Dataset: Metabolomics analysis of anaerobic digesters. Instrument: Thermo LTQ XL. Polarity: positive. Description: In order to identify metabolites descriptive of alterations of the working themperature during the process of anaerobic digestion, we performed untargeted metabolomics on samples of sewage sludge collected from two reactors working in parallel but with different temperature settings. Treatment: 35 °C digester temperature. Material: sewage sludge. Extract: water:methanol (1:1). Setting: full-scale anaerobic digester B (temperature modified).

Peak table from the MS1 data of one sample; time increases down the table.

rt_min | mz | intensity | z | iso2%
16.19 | 207.159 | 1.1e4 | - | -
16.21 | 158.996 | 4.0e5 | - | -
16.21 | 414.321 | 1.9e4 | - | -
16.22 | 268.102 | 1.2e4 | - | -
16.22 | 274.273 | 1.2e4 | - | -
16.22 | 356.472 | 1.1e4 | - | -
16.24 | 286.118 | 2.0e4 | - | -
16.24 | 261.130 | 9.9e3 | - | -
16.25 | 98.975 | 2.7e4 | - | -
16.25 | 138.938 | 2.1e4 | - | -
16.25 | 191.022 | 1.4e4 | - | -
16.27 | 242.087 | 1.1e4 | - | -
16.27 | 664.417 | 8.9e3 | - | -
16.27 | 503.376 | 8.8e3 | - | -
16.28 | 59.059 | 2.4e4 | - | -
16.28 | 166.112 | 2.1e4 | - | -
16.28 | 524.305 | 1.6e4 | - | -
16.28 | 664.819 | 1.4e4 | - | -
16.28 | 682.430 | 9.7e3 | - | -
16.28 | 572.943 | 9.1e3 | - | -
16.30 | 196.952 | 2.7e5 | 1 | -
16.30 | 194.725 | 1.0e4 | - | -
16.31 | 87.091 | 1.2e5 | - | -
16.31 | 159.999 | 1.3e4 | - | -
16.33 | 165.109 | 1.9e5 | - | -
16.33 | 74.096 | 1.2e5 | 1 | -
16.33 | 77.071 | 2.7e4 | - | -
16.33 | 98.975 | 2.6e4 | - | -
16.33 | 204.995 | 2.6e4 | - | -
16.33 | 200.042 | 1.4e4 | - | -
16.33 | 131.162 | 1.3e4 | - | -
16.33 | 114.091 | 1.3e4 | - | -
16.33 | 232.928 | 1.3e4 | - | -
16.33 | 163.132 | 1.2e4 | - | -
16.33 | 512.930 | 1.0e4 | - | -
16.33 | 185.021 | 9.5e3 | - | -
16.34 | 204.141 | 1.1e4 | - | -
16.34 | 199.180 | 1.1e4 | - | -
16.36 | 158.996 | 3.5e5 | - | -
16.36 | 200.027 | 3.1e4 | - | -
16.36 | 124.086 | 1.1e4 | - | -
16.36 | 273.167 | 9.9e3 | - | -
16.36 | 391.224 | 9.2e3 | - | -
16.36 | 59.047 | 8.9e3 | - | -
16.37 | 98.975 | 2.6e4 | - | -
16.37 | 286.120 | 2.0e4 | - | -
16.37 | 146.099 | 8.7e3 | - | -
16.39 | 240.015 | 1.1e4 | - | -
16.40 | 112.895 | 2.3e4 | - | -
16.40 | 243.287 | 1.2e4 | - | -
16.40 | 177.006 | 1.2e4 | - | -
16.42 | 664.620 | 2.0e4 | - | -
16.42 | 464.305 | 9.2e3 | - | -
16.43 | 164.106 | 6.2e4 | - | -
16.43 | 213.934 | 1.8e4 | - | -
16.43 | 206.991 | 1.5e4 | - | -
16.43 | 200.014 | 1.1e4 | - | -
16.43 | 139.990 | 9.4e3 | - | -
16.43 | 164.140 | 9.0e3 | - | -
16.45 | 101.071 | 5.3e4 | - | -
16.45 | 202.018 | 1.5e4 | - | -
16.45 | 96.921 | 1.3e4 | - | -
16.45 | 193.143 | 1.3e4 | - | -
16.45 | 150.094 | 1.1e4 | - | -
16.46 | 105.042 | 2.1e4 | - | -
16.46 | 118.086 | 1.9e4 | - | -
16.46 | 166.114 | 1.2e4 | - | -
16.46 | 200.031 | 1.1e4 | - | -
16.48 | 114.091 | 2.5e4 | - | -
16.48 | 146.094 | 1.8e4 | - | -
16.48 | 256.939 | 1.4e4 | - | -
16.48 | 104.107 | 1.3e4 | - | -
16.48 | 307.488 | 1.3e4 | - | -
16.48 | 83.060 | 1.1e4 | - | -
16.48 | 411.322 | 8.3e3 | - | -
16.49 | 420.280 | 9.6e3 | - | -
16.51 | 287.116 | 8.3e4 | - | -
16.51 | 176.139 | 2.9e4 | - | -
16.51 | 200.042 | 1.2e4 | - | -
16.52 | 325.073 | 1.8e4 | - | -
16.52 | 223.005 | 8.2e3 | - | -
16.54 | 682.030 | 1.1e4 | - | -
16.55 | 112.896 | 2.1e4 | - | -
16.55 | 200.028 | 2.1e4 | - | -
16.56 | 158.996 | 2.7e5 | - | -
16.56 | 164.140 | 1.5e4 | - | -
16.56 | 436.944 | 9.8e3 | - | -
16.58 | 358.012 | 1.6e4 | - | -
16.58 | 168.122 | 1.1e4 | - | -
16.58 | 207.159 | 1.0e4 | - | -
16.58 | 199.001 | 9.7e3 | - | -
16.61 | 682.229 | 1.4e4 | - | -
16.61 | 391.284 | 1.2e4 | - | -
16.61 | 199.180 | 9.3e3 | - | -
16.62 | 200.019 | 2.9e4 | - | -
16.62 | 153.090 | 9.9e3 | - | -
16.64 | 81.987 | 4.1e4 | - | -
16.64 | 664.821 | 1.1e4 | - | -
16.64 | 306.263 | 9.7e3 | - | -
16.64 | 268.099 | 9.2e3 | - | -
16.65 | 673.625 | 1.6e4 | - | -
16.65 | 480.279 | 1.3e4 | - | -
16.67 | 105.042 | 1.8e4 | - | -
16.67 | 96.921 | 1.4e4 | - | -
16.67 | 167.963 | 1.3e4 | - | -
16.67 | 682.429 | 1.1e4 | - | -
16.67 | 180.994 | 9.3e3 | - | -
16.67 | 330.896 | 8.2e3 | - | -
16.68 | 158.984 | 1.6e4 | - | -
16.70 | 219.017 | 4.0e5 | - | -
16.70 | 435.250 | 1.9e4 | - | -
16.70 | 104.992 | 1.8e4 | - | -
16.70 | 131.162 | 8.6e3 | - | -
16.71 | 158.984 | 2.0e4 | - | -
16.73 | 268.103 | 1.2e4 | - | -
16.74 | 74.096 | 1.2e5 | - | -
16.74 | 158.986 | 1.5e4 | - | -
16.74 | 183.061 | 1.0e4 | - | -
16.76 | 288.117 | 1.2e4 | - | -
16.77 | 98.975 | 2.5e4 | - | -
16.77 | 208.990 | 1.4e4 | - | -
16.77 | 241.528 | 1.3e4 | - | -
16.77 | 551.354 | 1.0e4 | - | -
16.77 | 358.367 | 8.2e3 | - | -
16.79 | 158.996 | 3.6e5 | - | -
16.79 | 146.980 | 1.8e4 | - | -
16.79 | 378.320 | 8.6e3 | - | -
16.80 | 104.992 | 2.2e4 | - | -
16.80 | 298.994 | 1.1e4 | - | -
16.80 | 166.114 | 9.5e3 | - | -
16.80 | 286.108 | 8.5e3 | - | -
16.83 | 682.631 | 8.5e3 | - | -
16.85 | 165.109 | 1.5e5 | - | -
16.86 | 158.996 | 1.9e5 | 1 | -
16.86 | 114.091 | 1.6e4 | - | -
16.86 | 124.086 | 1.0e4 | - | -
16.88 | 130.158 | 1.1e5 | - | -
16.88 | 77.071 | 1.5e4 | - | -
16.88 | 286.121 | 1.1e4 | - | -
16.89 | 330.336 | 8.6e3 | - | -
16.92 | 199.180 | 8.9e3 | - | -
16.94 | 158.996 | 2.9e5 | - | -
16.94 | 165.109 | 1.6e5 | - | -
16.94 | 158.012 | 1.5e5 | - | -
16.95 | 164.113 | 3.3e4 | - | -
16.95 | 165.965 | 2.5e4 | - | -
16.95 | 325.072 | 1.6e4 | - | -
16.95 | 191.022 | 1.0e4 | - | -
16.97 | 199.001 | 1.2e4 | - | -
16.97 | 207.158 | 1.0e4 | - | -
16.97 | 109.076 | 8.6e3 | - | -
16.98 | 74.096 | 1.3e5 | - | -
16.98 | 98.975 | 2.1e4 | - | -
16.98 | 611.353 | 9.3e3 | - | -
16.98 | 256.946 | 8.9e3 | - | -
17.00 | 164.106 | 5.4e4 | - | -
17.00 | 112.895 | 1.9e4 | - | -
17.00 | 200.042 | 1.2e4 | - | -
17.03 | 81.987 | 4.6e4 | - | -
17.03 | 286.108 | 1.4e4 | - | -
17.03 | 172.907 | 1.0e4 | - | -
17.03 | 193.143 | 8.9e3 | - | -
17.04 | 164.116 | 2.9e4 | - | -
17.04 | 306.263 | 1.1e4 | - | -
17.04 | 194.724 | 8.7e3 | - | -
17.04 | 146.099 | 8.2e3 | - | -
17.06 | 117.113 | 2.4e4 | - | -
17.07 | 219.036 | 1.4e4 | - | -
17.07 | 262.981 | 9.5e3 | - | -
17.09 | 114.091 | 1.6e4 | - | -
17.12 | 287.116 | 8.6e4 | - | -
17.12 | 198.950 | 1.4e4 | - | -
17.12 | 524.305 | 1.1e4 | - | -
17.13 | 105.042 | 1.8e4 | - | -
17.13 | 261.130 | 1.4e4 | - | -
17.13 | 241.528 | 1.3e4 | - | -
17.14 | 112.896 | 1.5e4 | - | -
17.14 | 60.045 | 1.3e4 | - | -
17.14 | 146.094 | 1.2e4 | - | -
17.14 | 191.022 | 1.1e4 | - | -
17.16 | 326.066 | 1.3e4 | - | -
17.17 | 158.012 | 1.3e5 | - | -
17.17 | 168.122 | 8.3e3 | - | -
17.19 | 181.028 | 4.2e5 | - | -
17.19 | 391.283 | 1.5e4 | - | -
17.19 | 139.991 | 1.1e4 | - | -
17.19 | 356.471 | 8.8e3 | - | -
17.19 | 114.893 | 8.2e3 | - | -
17.20 | 183.047 | 1.5e4 | - | -
17.25 | 158.986 | 1.7e4 | - | -
17.25 | 200.027 | 1.7e4 | - | -
17.25 | 262.981 | 1.4e4 | - | -
17.25 | 164.140 | 1.2e4 | - | -
17.25 | 267.171 | 8.5e3 | - | -
17.26 | 117.113 | 1.4e4 | - | -
17.26 | 65.019 | 1.1e4 | - | -
17.26 | 298.994 | 1.0e4 | - | -
17.28 | 163.968 | 3.2e4 | - | -
17.28 | 98.975 | 2.6e4 | - | -
17.28 | 268.103 | 1.4e4 | - | -
